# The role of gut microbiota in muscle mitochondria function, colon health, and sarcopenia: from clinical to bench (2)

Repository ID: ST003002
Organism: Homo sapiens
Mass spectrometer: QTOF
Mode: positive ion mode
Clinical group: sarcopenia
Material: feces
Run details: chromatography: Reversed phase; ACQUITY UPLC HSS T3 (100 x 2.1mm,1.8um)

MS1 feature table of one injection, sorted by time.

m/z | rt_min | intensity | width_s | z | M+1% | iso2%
181.122 | 4.44 | 4.8e2 | 18 | - | - | -
694.138 | 4.44 | 2.4e2 | 4 | - | - | -
760.460 | 4.45 | 1.2e3 | 4 | 2 | 83 | -
505.239 | 4.45 | 1.1e3 | 4 | - | - | -
762.937 | 4.45 | 9.5e2 | 3 | 2 | 83 | -
267.120 | 4.45 | 7.2e2 | 4 | - | - | -
361.091 | 4.45 | 5.1e2 | 2 | - | - | -
255.160 | 4.45 | 4.1e2 | 11 | - | - | -
483.257 | 4.45 | 3.9e2 | 2 | - | - | -
281.174 | 4.45 | 3.5e2 | 9 | - | - | -
241.144 | 4.45 | 3.5e2 | 3 | - | - | -
221.116 | 4.45 | 3.1e2 | 2 | - | - | -
220.094 | 4.46 | 4.5e2 | 5 | - | - | -
307.153 | 4.46 | 2.7e2 | 2 | - | - | -
370.066 | 4.47 | 7.1e2 | 5 | - | - | -
557.830 | 4.47 | 4.9e2 | 2 | - | - | -
555.353 | 4.47 | 4.5e2 | 2 | - | - | -
329.139 | 4.47 | 3.6e2 | 2 | - | - | -
176.102 | 4.47 | 1.5e3 | 4 | - | - | -
275.109 | 4.48 | 1.4e3 | 3 | - | - | -
782.473 | 4.48 | 9.3e2 | 4 | 2 | 94 | -
784.950 | 4.48 | 8.1e2 | 4 | 2 | 83 | -
163.093 | 4.48 | 7.8e2 | 3 | - | - | -
354.170 | 4.48 | 6.8e2 | 3 | - | - | -
162.087 | 4.48 | 6.1e2 | 3 | - | - | -
195.139 | 4.48 | 5.8e2 | 8 | - | - | -
446.258 | 4.48 | 5.5e2 | 2 | - | - | -
135.098 | 4.48 | 5.1e2 | 2 | - | - | -
104.993 | 4.48 | 4.8e2 | 7 | - | - | -
414.336 | 4.48 | 4.6e2 | 4 | - | - | -
258.130 | 4.48 | 4.3e2 | 2 | - | - | -
315.086 | 4.48 | 4.0e2 | 2 | - | - | -
251.126 | 4.48 | 3.8e2 | 11 | - | - | -
355.175 | 4.48 | 3.1e2 | 3 | - | - | -
220.127 | 4.49 | 1.6e3 | 4 | - | - | -
304.121 | 4.49 | 7.9e2 | 4 | - | - | -
235.180 | 4.49 | 3.9e2 | 5 | - | - | -
155.974 | 4.49 | 3.8e2 | 8 | - | - | -
99.044 | 4.49 | 2.9e2 | 5 | - | - | -
712.337 | 4.50 | 1.1e3 | 2 | - | - | -
